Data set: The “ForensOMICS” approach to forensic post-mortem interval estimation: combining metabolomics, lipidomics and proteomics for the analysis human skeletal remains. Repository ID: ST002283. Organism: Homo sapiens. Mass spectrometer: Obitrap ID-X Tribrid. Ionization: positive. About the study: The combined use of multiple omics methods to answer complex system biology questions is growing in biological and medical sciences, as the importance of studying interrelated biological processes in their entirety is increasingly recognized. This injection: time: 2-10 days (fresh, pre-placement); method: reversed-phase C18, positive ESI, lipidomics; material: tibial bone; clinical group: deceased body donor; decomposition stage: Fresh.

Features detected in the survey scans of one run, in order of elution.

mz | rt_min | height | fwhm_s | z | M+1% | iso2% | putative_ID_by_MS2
812.6986 | 9.85 | 3.0e6 | 5 | 1 | 54 | 18 | HexCer 42:1;O2, C48H93NO8 [M+H]+
698.6094 | 9.85 | 2.9e6 | 6 | 1 | 47 | 11 | C45H80NO4+
670.6122 | 9.88 | 6.0e6 | 5 | 1 | 47 | 12 |
648.6301 | 9.89 | 8.2e7 | 5 | 1 | 46 | 11 | Cer 42:2;O2, C42H81NO3 [M+H]+
630.6196 | 9.89 | 2.2e7 | 5 | 1 | 46 | - | C42H80NO2+
632.6340 | 9.89 | 1.1e7 | 5 | 1 | 46 | 11 |
912.7656 | 9.89 | 4.5e6 | 16 | 1 | 61 | - |
693.6880 | 9.89 | 3.5e6 | 5 | 1 | 48 | 14 |
940.7968 | 9.89 | 3.3e6 | 17 | 1 | 68 | - |
606.6189 | 9.90 | 8.9e6 | 5 | - | - | - | C40H80NO2+
622.6142 | 9.93 | 4.0e7 | 5 | 1 | 44 | 10 | Cer 40:1;O2, C40H79NO3 [M+H]+
604.6039 | 9.93 | 1.4e7 | 5 | 1 | 48 | - | C40H78NO2+
607.6227 | 9.93 | 4.3e6 | 5 | 1 | 23 | - |
644.5964 | 9.93 | 3.3e6 | 5 | 1 | 47 | - |
829.7168 | 9.93 | 2.1e6 | 6 | 1 | 44 | - |
852.7288 | 9.95 | 2.2e6 | 11 | - | - | - |
878.7447 | 9.96 | 1.1e7 | 10 | 1 | 60 | - |
906.7733 | 9.99 | 1.6e7 | 12 | 1 | 52 | - |
909.7157 | 10.04 | 3.7e6 | 10 | 1 | 60 | - |
904.7607 | 10.05 | 3.2e7 | 10 | 1 | 62 | - |
932.7902 | 10.05 | 3.0e7 | 11 | 1 | 55 | - |
930.7762 | 10.07 | 3.3e7 | 8 | 1 | 63 | - |
958.8074 | 10.07 | 2.1e7 | 8 | 1 | 69 | - |
934.8025 | 10.07 | 1.0e7 | 12 | 1 | 43 | - |
935.7311 | 10.07 | 3.4e6 | 11 | 1 | 56 | - |
992.8486 | 10.07 | 3.1e6 | 13 | 1 | 57 | - |
954.7761 | 10.07 | 2.8e6 | 24 | 1 | 72 | - |
794.6878 | 10.07 | 2.0e6 | 9 | 1 | 52 | - |
650.6454 | 10.09 | 2.3e6 | 5 | 1 | 50 | 11 |
890.7778 | 10.11 | 1.0e7 | 12 | 1 | 46 | 13 |
862.7498 | 10.11 | 9.1e6 | 12 | 1 | 52 | - |
853.7290 | 10.11 | 3.4e6 | 12 | 1 | 73 | - |
846.2932 | 10.11 | 2.1e6 | 4 | 1 | 78 | 72 |
888.7657 | 10.16 | 2.1e7 | 13 | 1 | 60 | - |
916.7954 | 10.16 | 1.9e7 | 13 | 1 | 55 | - |
893.7206 | 10.18 | 2.7e6 | 12 | 1 | 56 | - |
942.8125 | 10.20 | 1.6e7 | 12 | 1 | 64 | 22 |
860.7345 | 10.20 | 2.3e6 | 14 | - | - | - |
636.6301 | 10.21 | 1.4e7 | 4 | 1 | 45 | 10 | Cer 41:1;O2, C41H81NO3 [M+H]+
618.6194 | 10.21 | 3.8e6 | 5 | 1 | 41 | - |
914.7814 | 10.26 | 2.3e7 | 12 | 1 | 65 | - | C57H100O7 [M+NH4]+
919.7362 | 10.26 | 2.5e6 | 13 | - | - | - |
886.7505 | 10.32 | 4.8e6 | 14 | 1 | 69 | - | C55H100NO7+
940.7964 | 10.40 | 6.6e6 | 32 | 1 | 60 | - |
912.7658 | 10.40 | 5.1e6 | 13 | 1 | 68 | - |
934.8050 | 10.41 | 3.2e7 | 9 | 1 | 55 | 18 |
880.7605 | 10.41 | 6.4e6 | 10 | - | - | - |
938.7838 | 10.41 | 2.3e6 | 7 | - | - | - |
911.7318 | 10.42 | 5.0e6 | 9 | - | - | - |
937.7474 | 10.42 | 4.4e6 | 10 | - | - | - |
906.7765 | 10.43 | 4.8e7 | 9 | 1 | 64 | 26 | C55H104NO8+
960.8231 | 10.46 | 2.5e7 | 10 | 1 | 63 | 25 |
932.7920 | 10.47 | 5.5e7 | 9 | 1 | 64 | - |
699.5968 | 10.47 | 1.8e7 | 4 | 1 | 51 | 15 |
744.6547 | 10.47 | 7.6e6 | 4 | 1 | 51 | 14 |
650.6457 | 10.48 | 6.2e7 | 4 | 1 | 48 | 12 | Cer 42:1;O2, C42H83NO3 [M+H]+
632.6352 | 10.48 | 1.7e7 | 4 | 1 | 47 | - | C42H83NO3 [M+H-H2O]+
634.6500 | 10.48 | 1.2e7 | 4 | 1 | 49 | 11 | C42H85NO3 [M+H-H2O]+
956.7917 | 10.48 | 5.7e6 | 12 | 1 | 70 | - |
984.8222 | 10.48 | 2.7e6 | 36 | 1 | 65 | - |
982.8075 | 10.48 | 2.3e6 | 27 | 1 | 61 | - |
734.6458 | 10.48 | 2.0e6 | 6 | 1 | 52 | - |
672.6278 | 10.48 | 2.7e6 | 4 | 1 | 41 | 17 |
710.6455 | 10.52 | 2.0e7 | 6 | 1 | 52 | 13 |
369.3530 | 10.52 | 1.4e7 | 6 | 1 | 28 | 5 |
647.5774 | 10.52 | 8.1e6 | 6 | 1 | 52 | 12 |
682.6144 | 10.52 | 2.4e6 | 5 | 1 | 50 | - |
367.3374 | 10.54 | 1.7e7 | 5 | 1 | 30 | - |
664.6041 | 10.54 | 3.7e6 | 5 | 1 | 50 | 11 | CE 18:3, C45H74O2 [M+NH4]+
736.6465 | 10.54 | 3.2e6 | 7 | 1 | 48 | - |
687.5698 | 10.54 | 2.4e6 | 6 | 1 | 54 | 16 |
916.7969 | 10.57 | 5.0e7 | 11 | 1 | 64 | - | C57H106NO7+
890.7811 | 10.57 | 4.3e7 | 11 | 1 | 60 | 24 |
918.8099 | 10.57 | 3.0e7 | 12 | 1 | 48 | - |
944.8278 | 10.57 | 2.5e7 | 12 | 1 | 65 | - |
881.7615 | 10.57 | 6.6e6 | 17 | 1 | 62 | 19 | C57H100O6 [M+H]+
864.7650 | 10.57 | 5.7e6 | 11 | 1 | 54 | - |
855.7443 | 10.57 | 5.5e6 | 11 | 1 | 64 | - | C55H98O6 [M+H]+
921.7516 | 10.57 | 4.4e6 | 12 | - | - | - |
895.7363 | 10.57 | 3.3e6 | 12 | 1 | 65 | - |
966.8122 | 10.57 | 2.7e6 | 35 | 1 | 78 | - |
762.6617 | 10.57 | 2.4e6 | 8 | 1 | 54 | - | TG 44:3, C47H84O6 [M+NH4]+
863.7534 | 10.57 | 2.2e6 | 14 | - | - | - |
1055.2985 | 10.57 | 2.0e6 | 5 | 1 | 92 | 60 |
862.7500 | 10.61 | 3.5e6 | 13 | - | - | - |
922.7555 | 10.61 | 2.6e6 | 12 | - | - | - |
708.6301 | 10.64 | 1.3e7 | 4 | 1 | 53 | - |
663.5723 | 10.64 | 1.0e7 | 5 | 1 | 52 | 14 |
888.7658 | 10.69 | 8.3e6 | 14 | - | - | - | C55H98O7 [M+NH4]+
889.7690 | 10.73 | 5.1e6 | 14 | - | - | - |
942.8122 | 10.77 | 1.2e7 | 14 | - | - | - |
915.7847 | 10.77 | 6.4e6 | 14 | - | - | - |
908.7919 | 10.77 | 5.2e6 | 14 | 1 | 58 | - | C55H106NO8+
914.7815 | 10.80 | 1.0e7 | 14 | - | - | - | C57H104NO7+
943.8158 | 10.81 | 7.4e6 | 15 | - | - | - |
936.8196 | 10.83 | 4.8e6 | 15 | 1 | 50 | 18 |
968.8274 | 10.83 | 4.4e6 | 20 | 1 | 68 | - |
934.8076 | 10.86 | 1.2e7 | 11 | 1 | 61 | - | C57H104O8 [M+NH4]+
1129.3173 | 10.86 | 2.3e6 | 5 | 1 | 86 | 56 |
939.7634 | 10.86 | 2.1e6 | 10 | 1 | 23 | - |
962.8386 | 10.87 | 8.8e6 | 10 | 1 | 61 | 22 |
946.8432 | 10.93 | 9.1e6 | 13 | 1 | 59 | 21 |
920.8247 | 10.93 | 6.8e6 | 17 | 1 | 48 | 14 |
923.7675 | 10.93 | 2.1e6 | 14 | 1 | 58 | - |
712.6470 | 10.94 | 2.0e6 | 6 | 1 | 47 | 12 |
738.6622 | 10.98 | 6.8e6 | 7 | 1 | 55 | - |
766.6913 | 10.98 | 5.6e6 | 8 | 1 | 48 | 15 |
918.8124 | 11.02 | 2.0e7 | 12 | 1 | 64 | - |
764.6777 | 11.02 | 1.5e7 | 7 | 1 | 54 | - |
892.7954 | 11.02 | 1.1e7 | 7 | 1 | 54 | 13 |
792.7072 | 11.02 | 1.0e7 | 6 | 1 | 51 | 12 |
800.6773 | 11.02 | 2.6e6 | 4 | 1 | 54 | 26 | C50H90NO6+
828.7083 | 11.02 | 2.4e6 | 3 | 1 | 59 | 19 |
790.6932 | 11.03 | 1.3e7 | 6 | 1 | 54 | - | TG 46:3, C49H88O6 [M+NH4]+
818.7228 | 11.03 | 7.9e6 | 9 | 1 | 55 | 17 |
864.7659 | 11.03 | 6.6e6 | 6 | 1 | 63 | - |
890.7816 | 11.04 | 1.2e7 | 11 | 1 | 62 | - | C55H100O7 [M+NH4]+
816.7089 | 11.12 | 1.3e7 | 8 | 1 | 54 | - |
916.7974 | 11.12 | 1.2e7 | 9 | 1 | 58 | - |
944.8283 | 11.12 | 1.2e7 | 10 | 1 | 63 | - | C59H110NO7+
844.7388 | 11.12 | 8.6e6 | 7 | 1 | 60 | 18 |
842.7239 | 11.15 | 6.8e6 | 7 | 1 | 57 | - | TG 50:5, C53H92O6 [M+NH4]+
870.7538 | 11.15 | 4.4e6 | 9 | 1 | 63 | - |
868.7393 | 11.24 | 4.4e6 | 8 | 1 | 64 | - | TG 52:6, C55H94O6 [M+NH4]+
710.6456 | 11.28 | 2.6e6 | 5 | 1 | 50 | - |
896.7678 | 11.39 | 3.3e6 | 16 | 1 | 60 | 22 | TG 54:6, C57H98O6 [M+NH4]+
922.7799 | 11.39 | 2.4e6 | 15 | - | - | - |
740.6777 | 11.45 | 4.8e6 | 5 | 1 | 48 | 12 |
894.7549 | 11.45 | 3.3e6 | 10 | 1 | 64 | - |
766.6929 | 11.46 | 2.2e7 | 5 | 1 | 52 | 23 | TG 44:1, C47H88O6 [M+NH4]+
794.7200 | 11.46 | 1.5e7 | 6 | 1 | 41 | 11 |
821.7412 | 11.46 | 1.0e7 | 8 | 1 | 32 | 7 |
920.8258 | 11.46 | 8.7e6 | 6 | 1 | 55 | 16 |
797.6638 | 11.46 | 2.7e6 | 7 | 1 | 57 | 20 |
892.7967 | 11.49 | 1.1e7 | 6 | 1 | 56 | - |
792.7085 | 11.49 | 4.1e7 | 6 | 1 | 55 | - |
918.8125 | 11.49 | 1.1e7 | 6 | 1 | 69 | - | C57H104O7 [M+NH4]+
946.8438 | 11.50 | 6.7e6 | 8 | 1 | 69 | - |
823.6792 | 11.50 | 4.3e6 | 7 | 1 | 64 | 17 |
818.7241 | 11.51 | 7.8e7 | 6 | 1 | 58 | 29 |
846.7519 | 11.51 | 3.1e7 | 8 | 1 | 51 | 16 |
844.7394 | 11.55 | 7.4e7 | 7 | 1 | 60 | - | TG 50:4, C53H94O6 [M+NH4]+
874.7770 | 11.55 | 5.1e6 | 9 | - | - | - |
849.6946 | 11.55 | 3.9e6 | 8 | - | - | - | C53H94NaO6+
850.6980 | 11.58 | 2.2e6 | 9 | 1 | 42 | 10 |
870.7552 | 11.60 | 6.3e7 | 9 | 1 | 62 | - |
876.7137 | 11.61 | 2.6e6 | 8 | 1 | 28 | - |
898.7842 | 11.63 | 3.1e7 | 8 | 1 | 55 | 19 |
875.7103 | 11.63 | 3.7e6 | 9 | - | - | - | C55H96O6 [M+Na]+
896.7709 | 11.64 | 4.2e7 | 7 | 1 | 65 | - | TG 54:6, C57H98O6 [M+NH4]+
924.8009 | 11.64 | 1.6e7 | 7 | 1 | 68 | 25 |
901.7261 | 11.65 | 2.9e6 | 7 | 1 | 63 | 23 |
792.7089 | 11.68 | 6.0e6 | 2 | 1 | 53 | 20 |
920.7711 | 11.68 | 3.7e6 | 6 | 1 | 73 | - |
780.7089 | 11.70 | 2.9e6 | 6 | 1 | 48 | 22 | TG 45:1, C48H90O6 [M+NH4]+
808.7359 | 11.70 | 2.1e6 | 8 | 1 | 43 | 12 |
806.7245 | 11.72 | 6.6e6 | 8 | 1 | 54 | - | TG 47:2, C50H92O6 [M+NH4]+
834.7527 | 11.72 | 4.8e6 | 7 | - | - | - |
835.7578 | 11.75 | 2.3e6 | 7 | 1 | 26 | 7 |
832.7400 | 11.76 | 1.2e7 | 6 | 1 | 59 | - | TG 49:3, C52H94O6 [M+NH4]+
860.7690 | 11.76 | 7.4e6 | 7 | 1 | 59 | 18 |
858.7555 | 11.78 | 9.7e6 | 6 | 1 | 60 | - | TG 51:4, C54H96O6 [M+NH4]+
887.7898 | 11.79 | 3.0e6 | 7 | 1 | 33 | - |
886.7858 | 11.82 | 5.7e6 | 7 | - | - | - |
884.7710 | 11.82 | 4.5e6 | 6 | 1 | 69 | - |
912.8020 | 11.82 | 3.0e6 | 5 | 1 | 56 | 21 |
948.8019 | 11.86 | 3.9e6 | 6 | 1 | 71 | - |
922.7862 | 11.88 | 2.2e7 | 6 | 1 | 68 | - | TG 56:7, C59H100O6 [M+NH4]+
950.8166 | 11.88 | 8.7e6 | 5 | 1 | 67 | 22 |
823.7537 | 11.92 | 1.1e7 | 6 | 1 | 25 | - |
825.6947 | 11.92 | 4.6e6 | 7 | 1 | 56 | 17 | C51H94O6 [M+Na]+
799.6792 | 11.92 | 2.0e6 | 5 | 1 | 63 | 18 |
794.7240 | 11.93 | 6.0e7 | 6 | 1 | 56 | 17 |
768.7083 | 11.93 | 7.8e6 | 5 | 1 | 54 | 15 |
820.7397 | 11.98 | 1.7e8 | 7 | 1 | 57 | 20 | TG 48:2, C51H94O6 [M+NH4]+
851.7099 | 11.98 | 6.1e6 | 9 | 1 | 58 | 19 | C53H96O6 [M+Na]+
846.7548 | 11.99 | 3.5e8 | 6 | 1 | 59 | 23 | TG 50:3, C53H96O6 [M+NH4]+
875.7855 | 11.99 | 3.5e7 | 8 | 1 | 32 | 6 |
872.7707 | 12.04 | 4.3e8 | 7 | 1 | 60 | 24 |
926.8168 | 12.04 | 3.7e7 | 9 | 1 | 67 | 24 |
877.7256 | 12.04 | 7.7e6 | 10 | 1 | 61 | 22 |
898.7863 | 12.05 | 3.1e8 | 5 | 1 | 64 | - | TG 54:5, C57H100O6 [M+NH4]+
903.7414 | 12.05 | 5.1e6 | 9 | - | - | - | C57H100NaO6+
570.4584 | 12.06 | 5.9e6 | 5 | 1 | 32 | - |
614.4848 | 12.06 | 5.2e6 | 3 | - | - | - |
658.5112 | 12.06 | 4.7e6 | 3 | - | - | - |
468.3908 | 12.06 | 3.6e6 | 3 | - | - | - |
733.5194 | 12.06 | 3.0e6 | 3 | - | - | - |
792.0626 | 12.06 | 2.9e6 | 3 | - | - | - |
644.4955 | 12.06 | 2.6e6 | 2 | - | - | - |
746.5637 | 12.06 | 2.5e6 | 3 | 1 | 21 | - |
813.5740 | 12.06 | 2.5e6 | 3 | 2 | 112 | - |
756.0341 | 12.06 | 2.4e6 | 2 | - | - | - |
645.9686 | 12.06 | 2.4e6 | 4 | 2 | 48 | - |
835.5867 | 12.06 | 2.4e6 | 4 | 1 | 36 | - |
394.3539 | 12.06 | 2.3e6 | 3 | - | - | - |
726.5261 | 12.06 | 2.0e6 | 3 | - | - | - |
527.4360 | 12.06 | 2.0e6 | 2 | - | - | - |
904.7447 | 12.08 | 3.5e6 | 9 | - | - | - |
922.7862 | 12.10 | 8.8e6 | 6 | 1 | 64 | - | C59H100O6 [M+NH4]+
949.8041 | 12.10 | 2.6e6 | 7 | - | - | - |
948.8020 | 12.13 | 3.8e6 | 6 | - | - | - |
834.7558 | 12.20 | 3.4e7 | 6 | 1 | 58 | 27 | TG 49:2, C52H96O6 [M+NH4]+
808.7401 | 12.20 | 1.2e7 | 6 | 1 | 53 | 20 |
863.7882 | 12.20 | 8.9e6 | 6 | 1 | 31 | - |
839.7107 | 12.20 | 2.3e6 | 6 | 1 | 58 | 18 | C52H96O6 [M+Na]+
860.7711 | 12.22 | 6.2e7 | 6 | 1 | 62 | - | TG 51:3, C54H98O6 [M+NH4]+
888.8002 | 12.22 | 2.5e7 | 6 | 1 | 52 | 19 |
865.7263 | 12.22 | 3.6e6 | 6 | 1 | 57 | 20 | C54H98O6 [M+Na]+
886.7867 | 12.23 | 2.8e7 | 5 | 1 | 65 | - | TG 53:4, C56H100O6 [M+NH4]+
914.8177 | 12.23 | 9.7e6 | 6 | 1 | 59 | 21 |
950.8181 | 12.27 | 8.8e6 | 8 | 1 | 78 | - | TG 58:7, C61H104O6 [M+NH4]+
978.8489 | 12.27 | 3.2e6 | 6 | 1 | 66 | 29 |
952.8325 | 12.29 | 1.4e7 | 7 | 1 | 64 | 25 |
929.7574 | 12.29 | 2.8e6 | 7 | 1 | 74 | 26 |
903.7419 | 12.33 | 3.0e6 | 5 | 1 | 63 | 20 |
898.7868 | 12.34 | 4.9e7 | 4 | 1 | 64 | - | C57H100O6 [M+NH4]+
924.8023 | 12.34 | 4.8e7 | 6 | 1 | 68 | - | TG 56:6, C59H102O6 [M+NH4]+
872.7712 | 12.34 | 1.5e7 | 4 | 1 | 62 | - |
846.7556 | 12.34 | 4.1e6 | 2 | 1 | 62 | - | C53H96O6 [M+NH4]+
853.7258 | 12.39 | 5.2e6 | 6 | 1 | 59 | 18 | C53H98O6 [M+Na]+
878.8042 | 12.39 | 1.1e7 | 9 | 1 | 15 | - |
848.7705 | 12.42 | 3.7e8 | 6 | 1 | 59 | 20 |
822.7551 | 12.42 | 1.2e8 | 5 | 1 | 59 | 20 | TG 48:1, C51H96O6 [M+NH4]+
796.7393 | 12.42 | 7.4e6 | 5 | 1 | 60 | 16 | TG 46:0, C49H94O6 [M+NH4]+
575.5044 | 12.44 | 2.0e6 | 7 | 1 | 43 | - |
874.7861 | 12.46 | 6.2e8 | 9 | 1 | 62 | 21 |
900.8015 | 12.49 | 4.5e8 | 8 | 1 | 63 | 29 |
874.6854 | 12.49 | 3.7e6 | 7 | 1 | 62 | - |
879.7412 | 12.50 | 6.2e6 | 16 | - | - | - |
928.8319 | 12.53 | 3.6e7 | 10 | 1 | 61 | 21 | TG 56:4, C59H106O6 [M+NH4]+
880.7443 | 12.54 | 3.9e6 | 16 | - | - | - |
905.7565 | 12.56 | 5.5e6 | 10 | 1 | 57 | 17 |
927.8202 | 12.56 | 1.2e7 | 12 | - | - | - |
872.7708 | 12.59 | 2.4e6 | 2 | 1 | 66 | - |
848.7708 | 12.60 | 7.4e7 | 2 | 1 | 61 | 21 | TG 50:2, C53H98O6 [M+NH4]+
822.7553 | 12.60 | 1.7e7 | 2 | 1 | 54 | 18 | TG 48:1, C51H96O6 [M+NH4]+
924.8020 | 12.60 | 2.1e6 | 2 | - | - | - | C59H102O6 [M+NH4]+
926.8171 | 12.63 | 1.7e7 | 12 | - | - | - | TG 56:5, C59H104O6 [M+NH4]+
954.8468 | 12.63 | 4.9e6 | 9 | 1 | 58 | 24 |
952.8333 | 12.64 | 6.3e6 | 7 | - | - | - | TG 58:6, C61H106O6 [M+NH4]+
874.7866 | 12.66 | 9.5e7 | 2 | 1 | 60 | 23 |
900.8020 | 12.66 | 6.5e7 | 2 | 1 | 63 | - |
848.7713 | 12.66 | 4.1e7 | 2 | 1 | 59 | 20 | TG 50:2, C53H98O6 [M+NH4]+
822.7558 | 12.66 | 1.1e7 | 2 | 1 | 55 | 16 | TG 48:1, C51H96O6 [M+NH4]+
571.4295 | 12.66 | 2.4e6 | 9 | - | - | - |
879.7418 | 12.66 | 2.2e6 | 2 | 1 | 63 | - |
862.7863 | 12.66 | 6.7e7 | 6 | 1 | 60 | 26 |
888.8020 | 12.66 | 4.4e7 | 8 | 1 | 63 | - |
836.7707 | 12.66 | 2.5e7 | 5 | 1 | 60 | 20 | TG 49:1, C52H98O6 [M+NH4]+
953.8367 | 12.66 | 5.1e6 | 6 | - | - | - |
867.7416 | 12.67 | 3.6e6 | 7 | 1 | 64 | 21 |
916.8324 | 12.68 | 1.1e7 | 10 | 1 | 64 | 23 |
893.7571 | 12.69 | 2.6e6 | 9 | 1 | 68 | - | C56H102O6 [M+Na]+
914.8175 | 12.71 | 5.3e6 | 7 | 1 | 69 | - | TG 55:4, C58H104O6 [M+NH4]+
874.7869 | 12.75 | 3.2e7 | 2 | 1 | 59 | - | TG 52:3, C55H100O6 [M+NH4]+
900.8023 | 12.75 | 2.1e7 | 2 | 1 | 67 | - |
848.7715 | 12.75 | 1.4e7 | 2 | 1 | 59 | - | TG 50:2, C53H98O6 [M+NH4]+
822.7559 | 12.75 | 3.6e6 | 2 | 1 | 55 | - | TG 48:1, C51H96O6 [M+NH4]+
926.8177 | 12.79 | 1.2e7 | 5 | 1 | 64 | - | TG 56:5, C59H104O6 [M+NH4]+
874.7859 | 12.85 | 4.3e7 | 2 | 1 | 59 | - |
900.8016 | 12.85 | 2.8e7 | 2 | 1 | 72 | - |
848.7701 | 12.85 | 2.0e7 | 2 | 1 | 56 | - | TG 50:2, C53H98O6 [M+NH4]+
394.3537 | 12.85 | 2.0e6 | 3 | - | - | - |
933.8593 | 12.85 | 2.0e6 | 13 | - | - | - |
902.8170 | 12.88 | 4.6e8 | 8 | 1 | 63 | 28 | TG 54:3, C57H104O6 [M+NH4]+
931.8512 | 12.88 | 2.2e7 | 13 | - | - | - |
603.5358 | 12.88 | 2.6e6 | 7 | 1 | 47 | - | C39H71O4+
876.8017 | 12.91 | 5.7e8 | 7 | 1 | 62 | 21 | TG 52:2, C55H102O6 [M+NH4]+
850.7861 | 12.92 | 1.4e8 | 7 | 1 | 59 | 18 |
906.8362 | 12.92 | 1.1e7 | 10 | - | - | - |
824.7704 | 12.92 | 3.8e6 | 7 | 1 | 53 | 18 |
882.7604 | 12.92 | 3.7e6 | 12 | 1 | 42 | - |
902.9232 | 12.92 | 3.0e6 | 8 | 1 | 57 | 21 |
577.5201 | 12.92 | 2.6e6 | 7 | 1 | 45 | - |
930.8474 | 12.95 | 3.3e7 | 13 | - | - | - |
928.8323 | 12.95 | 1.5e7 | 8 | 1 | 68 | - | TG 56:4, C59H106O6 [M+NH4]+
932.8550 | 12.95 | 8.2e6 | 12 | - | - | - |
881.7567 | 12.96 | 7.0e6 | 12 | - | - | - | C55H102O6 [M+Na]+
908.7754 | 12.96 | 3.5e6 | 14 | - | - | - |
907.8407 | 12.96 | 2.3e6 | 9 | - | - | - |
907.7721 | 12.99 | 5.4e6 | 14 | - | - | - | C57H104O6 [M+Na]+
900.8024 | 13.02 | 2.6e6 | 2 | 1 | 56 | - |
858.7921 | 13.06 | 2.9e6 | 5 | 1 | 62 | - | C55H100O5 [M+NH4]+
874.7869 | 13.09 | 1.0e7 | 2 | 1 | 65 | - |
900.8024 | 13.09 | 7.0e6 | 2 | 1 | 63 | - |
848.7712 | 13.09 | 4.1e6 | 2 | 1 | 63 | - |
954.8495 | 13.12 | 2.2e6 | 6 | 1 | 65 | - | TG 58:5, C61H108O6 [M+NH4]+
916.8338 | 13.14 | 1.1e7 | 6 | 1 | 70 | - | TG 55:3, C58H106O6 [M+NH4]+
944.8649 | 13.14 | 3.6e6 | 7 | 1 | 68 | - |
890.8182 | 13.14 | 3.9e7 | 6 | 1 | 63 | - | TG 53:2, C56H104O6 [M+NH4]+
864.8023 | 13.14 | 1.6e7 | 6 | 1 | 65 | 21 | TG 51:1, C54H102O6 [M+NH4]+
918.8478 | 13.14 | 1.4e7 | 6 | 1 | 60 | 20 |
834.7920 | 13.14 | 4.1e6 | 9 | 1 | 63 | - |
895.7733 | 13.14 | 2.8e6 | 6 | 1 | 64 | 22 | C56H104O6 [M+Na]+
808.7764 | 13.17 | 3.3e6 | 6 | 1 | 54 | - | C51H98O5 [M+NH4]+
886.8227 | 13.18 | 2.2e6 | 8 | 1 | 60 | - |
876.8015 | 13.18 | 4.0e7 | 2 | 1 | 59 | 20 | TG 52:2, C55H102O6 [M+NH4]+
902.8173 | 13.18 | 3.4e7 | 2 | 1 | 63 | - | TG 54:3, C57H104O6 [M+NH4]+
874.7864 | 13.18 | 1.6e7 | 2 | 1 | 61 | - |
900.8020 | 13.18 | 1.0e7 | 2 | 1 | 64 | - |
850.7856 | 13.18 | 8.7e6 | 2 | 1 | 60 | 16 |
848.7709 | 13.18 | 6.8e6 | 2 | 1 | 60 | - |
930.8476 | 13.18 | 4.8e6 | 2 | 1 | 65 | - |
860.8072 | 13.20 | 4.5e6 | 7 | 1 | 62 | - |
888.8371 | 13.22 | 2.3e6 | 7 | 1 | 57 | - |
958.8801 | 13.31 | 7.3e6 | 6 | 1 | 70 | 25 |
935.8044 | 13.31 | 2.0e6 | 4 | 1 | 53 | 14 |
930.8491 | 13.35 | 3.1e7 | 7 | 1 | 68 | - |
932.8630 | 13.36 | 3.9e7 | 7 | - | - | - |
934.8710 | 13.36 | 8.4e6 | 7 | - | - | - |
876.8012 | 13.36 | 2.6e6 | 2 | 1 | 69 | - |
902.8172 | 13.36 | 2.5e6 | 2 | - | - | - | TG 54:3, C57H104O6 [M+NH4]+
904.8337 | 13.39 | 2.0e8 | 6 | 1 | 63 | 28 | TG 54:2, C57H106O6 [M+NH4]+
878.8180 | 13.39 | 9.0e7 | 5 | 1 | 61 | 20 | TG 52:1, C55H104O6 [M+NH4]+
933.8674 | 13.39 | 2.4e7 | 7 | - | - | - |
909.7886 | 13.39 | 7.8e6 | 8 | 1 | 62 | - | C57H106O6 [M+Na]+
883.7733 | 13.39 | 3.6e6 | 6 | 1 | 57 | - | C55H104O6 [M+Na]+
852.8022 | 13.41 | 2.2e6 | 5 | 1 | 58 | - |
876.8013 | 13.44 | 3.4e6 | 2 | 1 | 52 | - | TG 52:2, C55H102O6 [M+NH4]+
860.8073 | 13.49 | 2.3e6 | 6 | - | - | - | C55H102O5 [M+NH4]+
876.8015 | 13.53 | 2.1e7 | 2 | 1 | 56 | - | TG 52:2, C55H102O6 [M+NH4]+
902.8173 | 13.53 | 1.8e7 | 2 | 1 | 60 | - | TG 54:3, C57H104O6 [M+NH4]+
874.7861 | 13.53 | 6.8e6 | 2 | 1 | 57 | - |
900.8019 | 13.53 | 4.7e6 | 2 | 1 | 61 | - |
850.7853 | 13.53 | 4.3e6 | 2 | 1 | 59 | - |
892.8334 | 13.53 | 3.1e6 | 5 | 1 | 59 | 23 | TG 53:1, C56H106O6 [M+NH4]+
848.7705 | 13.53 | 2.9e6 | 2 | 1 | 56 | - | TG 50:2, C53H98O6 [M+NH4]+
931.8518 | 13.53 | 2.5e6 | 2 | - | - | - |
888.8382 | 13.61 | 2.7e6 | 9 | 1 | 71 | - | C57H110NO5+
918.8489 | 13.61 | 2.1e6 | 11 | - | - | - | TG 55:2, C58H108O6 [M+NH4]+
862.8227 | 13.64 | 6.8e6 | 7 | 1 | 60 | - | C55H108NO5+
890.8522 | 13.64 | 3.2e6 | 7 | 1 | 57 | - |
836.8071 | 13.65 | 4.2e6 | 7 | 1 | 58 | - | C53H106NO5+
876.8014 | 13.70 | 2.3e6 | 2 | - | - | - | TG 52:2, C55H102O6 [M+NH4]+
958.8807 | 13.78 | 2.1e6 | 6 | 1 | 81 | - | TG 58:3, C61H112O6 [M+NH4]+
906.8490 | 13.83 | 1.4e7 | 5 | 1 | 66 | - | TG 54:1, C57H108O6 [M+NH4]+
932.8650 | 13.83 | 8.8e6 | 5 | 1 | 69 | - | TG 56:2, C59H110O6 [M+NH4]+
935.8827 | 13.83 | 3.5e6 | 6 | - | - | - |
960.8951 | 13.83 | 3.3e6 | 6 | 1 | 59 | 24 |
876.8013 | 13.84 | 1.7e7 | 2 | 1 | 61 | 25 | TG 52:2, C55H102O6 [M+NH4]+
902.8173 | 13.84 | 1.5e7 | 2 | 1 | 62 | - | TG 54:3, C57H104O6 [M+NH4]+
874.7862 | 13.84 | 6.6e6 | 2 | 1 | 59 | - |
900.8020 | 13.84 | 4.7e6 | 2 | 1 | 58 | - |
850.7855 | 13.84 | 3.7e6 | 2 | - | - | - |
930.8484 | 13.84 | 3.0e6 | 2 | 1 | 62 | - |
848.7706 | 13.84 | 2.5e6 | 2 | 1 | 62 | - | TG 50:2, C53H98O6 [M+NH4]+
934.8781 | 13.86 | 6.3e6 | 6 | - | - | - |
908.8565 | 13.86 | 3.3e6 | 5 | - | - | - |
930.8487 | 14.01 | 3.3e6 | 4 | 1 | 59 | - |
876.8019 | 14.03 | 1.6e7 | 3 | 1 | 59 | 26 | TG 52:2, C55H102O6 [M+NH4]+
902.8176 | 14.03 | 1.4e7 | 3 | 1 | 66 | - | TG 54:3, C57H104O6 [M+NH4]+
874.7866 | 14.03 | 5.7e6 | 3 | 1 | 57 | - |
900.8022 | 14.03 | 3.8e6 | 3 | 1 | 66 | - |
850.7856 | 14.03 | 3.5e6 | 3 | 1 | 55 | 18 |
848.7710 | 14.03 | 2.4e6 | 4 | 1 | 58 | - | TG 50:2, C53H98O6 [M+NH4]+
864.8387 | 14.13 | 2.6e6 | 5 | 1 | 61 | 22 | C55H110NO5+
890.8544 | 14.13 | 2.1e6 | 6 | 1 | 64 | - | C57H108O5 [M+NH4]+
876.8017 | 14.16 | 2.0e7 | 2 | 1 | 57 | 23 | TG 52:2, C55H102O6 [M+NH4]+
902.8175 | 14.16 | 1.6e7 | 2 | 1 | 64 | - | TG 54:3, C57H104O6 [M+NH4]+
874.7865 | 14.16 | 6.8e6 | 2 | 1 | 56 | - |
900.8022 | 14.16 | 4.4e6 | 2 | 1 | 65 | - |
850.7856 | 14.16 | 4.1e6 | 2 | 1 | 60 | 18 |
930.8483 | 14.16 | 2.9e6 | 2 | 1 | 63 | - |
848.7710 | 14.16 | 2.7e6 | 2 | 1 | 56 | - | C53H102NO6+
876.8015 | 14.23 | 2.5e6 | 2 | 1 | 47 | - | TG 52:2, C55H102O6 [M+NH4]+
874.7866 | 14.23 | 2.3e6 | 2 | 1 | 64 | - |
876.8017 | 14.28 | 3.2e6 | 2 | 1 | 63 | 26 | TG 52:2, C55H102O6 [M+NH4]+
902.8175 | 14.28 | 3.1e6 | 2 | 1 | 62 | - | TG 54:3, C57H104O6 [M+NH4]+
876.8019 | 14.41 | 4.4e6 | 2 | 1 | 59 | - | TG 52:2, C55H102O6 [M+NH4]+
902.8177 | 14.41 | 3.9e6 | 2 | 1 | 60 | - | TG 54:3, C57H104O6 [M+NH4]+
904.8307 | 14.41 | 2.6e6 | 2 | 1 | 43 | 18 |
876.8014 | 14.66 | 2.9e6 | 2 | 1 | 56 | 23 | TG 52:2, C55H102O6 [M+NH4]+
902.8172 | 14.66 | 2.6e6 | 2 | 1 | 61 | - | TG 54:3, C57H104O6 [M+NH4]+
876.8010 | 14.75 | 8.1e6 | 2 | 1 | 60 | 21 | TG 52:2, C55H102O6 [M+NH4]+
874.7862 | 14.75 | 6.9e6 | 2 | 1 | 59 | - |
902.8171 | 14.75 | 6.8e6 | 2 | 1 | 54 | - | TG 54:3, C57H104O6 [M+NH4]+
900.8019 | 14.75 | 4.0e6 | 2 | 1 | 75 | - |
848.7703 | 14.75 | 3.6e6 | 2 | 1 | 50 | - | TG 50:2, C53H98O6 [M+NH4]+
872.7709 | 14.75 | 2.2e6 | 2 | 1 | 66 | - |
850.7840 | 14.75 | 2.1e6 | 2 | 1 | 51 | 13 |
876.8011 | 14.84 | 1.2e7 | 2 | 1 | 55 | 25 | TG 52:2, C55H102O6 [M+NH4]+
902.8171 | 14.84 | 9.6e6 | 2 | 1 | 67 | - | TG 54:3, C57H104O6 [M+NH4]+
874.7859 | 14.84 | 4.7e6 | 2 | 1 | 64 | - |
900.8018 | 14.84 | 3.2e6 | 2 | 1 | 60 | - |
850.7851 | 14.84 | 2.4e6 | 2 | 1 | 62 | 17 |
848.7702 | 14.84 | 2.1e6 | 2 | 1 | 67 | - | TG 50:2, C53H98O6 [M+NH4]+
874.7861 | 14.92 | 1.3e8 | 2 | 1 | 61 | - |
876.8008 | 14.92 | 1.3e8 | 2 | 1 | 53 | 19 | TG 52:2, C55H102O6 [M+NH4]+
902.8167 | 14.92 | 9.7e7 | 2 | 1 | 61 | 30 | TG 54:3, C57H104O6 [M+NH4]+
900.8019 | 14.92 | 7.7e7 | 2 | 1 | 65 | - |
570.4582 | 14.92 | 7.4e7 | 2 | 1 | 36 | 9 |
526.4324 | 14.92 | 7.1e7 | 2 | 1 | 31 | 7 |
614.4846 | 14.92 | 6.8e7 | 2 | 1 | 35 | 11 |
848.7701 | 14.92 | 6.5e7 | 2 | 1 | 52 | - | TG 50:2, C53H98O6 [M+NH4]+
658.5113 | 14.92 | 6.3e7 | 2 | 1 | 30 | 6 |
482.4065 | 14.92 | 5.9e7 | 2 | 1 | 27 | 3 |
512.4167 | 14.92 | 5.4e7 | 2 | 1 | 26 | 5 |
872.7710 | 14.92 | 4.8e7 | 2 | 1 | 59 | - |
556.4427 | 14.92 | 4.7e7 | 2 | 1 | 30 | 6 |
